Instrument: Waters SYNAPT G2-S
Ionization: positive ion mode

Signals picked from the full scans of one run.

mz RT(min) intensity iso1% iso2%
292.118 1.47 6.0e3 - -
328.140 1.47 5.9e3 - -
315.155 1.47 5.7e3 - -
204.069 1.47 5.6e3 - -
384.185 1.47 4.3e3 - -
180.067 1.47 3.8e3 - -
221.129 1.47 3.7e3 - -
222.079 1.47 3.4e3 - -
278.149 1.47 3.0e3 - -
312.156 1.47 3.0e3 - -
360.129 1.47 2.7e3 - -
317.082 1.47 2.6e3 - -
408.186 1.47 2.6e3 - -
264.123 1.47 2.5e3 - -
214.107 1.47 2.5e3 - -
241.118 1.47 2.5e3 - -
284.112 1.47 1.8e3 - -
163.075 1.47 1.0e3 - -
312.192 1.47 7.6e2 - -
209.092 1.48 8.3e3 - -
194.118 1.48 7.7e3 - -
164.071 1.48 6.7e3 - -
323.160 1.48 6.3e3 - -
162.055 1.48 6.2e3 - -
256.118 1.48 6.1e3 - -
271.129 1.48 5.7e3 - -
112.076 1.48 5.7e3 - -
183.065 1.48 5.4e3 - -
165.055 1.48 4.3e3 - -
211.145 1.48 3.4e3 - -
262.164 1.48 3.0e3 - -
288.145 1.48 2.0e3 - -
354.081 1.48 1.8e3 - -
317.128 1.48 1.7e3 - -
357.212 1.48 1.6e3 - -
275.070 1.48 8.8e2 - -
357.172 1.48 6.6e2 - -
225.124 1.50 9.0e3 - -
313.140 1.50 7.4e3 - -
309.144 1.50 7.3e3 - -
359.192 1.50 6.5e3 - -
124.076 1.50 5.9e3 - -
126.055 1.50 5.7e3 - -
142.086 1.50 5.5e3 - -
199.144 1.50 4.6e3 - -
159.030 1.50 4.0e3 - -
138.092 1.50 3.6e3 - -
257.150 1.50 3.6e3 - -
489.170 1.50 3.4e3 - -
122.025 1.50 3.0e3 - -
353.137 1.50 2.3e3 - -
222.113 1.50 1.9e3 - -
179.118 1.50 1.6e3 - -
336.109 1.50 1.3e3 - -
286.128 1.50 9.0e2 - -
134.096 1.50 8.3e2 - -
183.076 1.52 6.8e3 - -
136.076 1.52 6.6e3 - -
170.081 1.52 6.6e3 - -
301.140 1.52 6.2e3 - -
340.187 1.52 5.6e3 - -
268.165 1.52 5.5e3 - -
326.171 1.52 4.6e3 - -
272.124 1.52 4.2e3 18 -
262.108 1.52 3.0e3 - -
339.068 1.52 2.9e3 - -
224.092 1.52 2.4e3 - -
298.176 1.52 2.0e3 - -
303.103 1.52 1.1e3 - -
324.156 1.52 1.0e3 - -
167.082 1.53 7.5e3 - -
154.086 1.53 7.3e3 - -
185.129 1.53 6.4e3 - -
121.028 1.53 5.8e3 - -
296.161 1.53 5.1e3 - -
184.108 1.53 4.7e3 - -
336.155 1.53 4.5e3 - -
216.087 1.53 3.6e3 - -
307.165 1.53 3.4e3 - -
193.098 1.53 2.7e3 - -
216.123 1.53 2.4e3 - -
327.156 1.53 2.2e3 - -
294.136 1.53 1.6e3 - -
356.134 1.53 1.6e3 - -
264.088 1.53 1.5e3 - -
135.044 1.53 9.9e2 - -
151.086 1.55 6.7e3 - -
136.039 1.55 4.4e3 - -
327.068 1.55 4.1e3 - -
364.139 1.55 3.4e3 - -
282.181 1.55 3.4e3 - -
207.113 1.55 2.8e3 - -
139.087 1.55 2.8e3 - -
148.112 1.55 2.5e3 - -
194.081 1.55 2.5e3 - -
234.078 1.55 2.2e3 - -
223.108 1.55 2.0e3 - -
292.085 1.55 1.8e3 - -
250.073 1.55 9.8e2 - -
252.139 1.55 6.9e2 - -
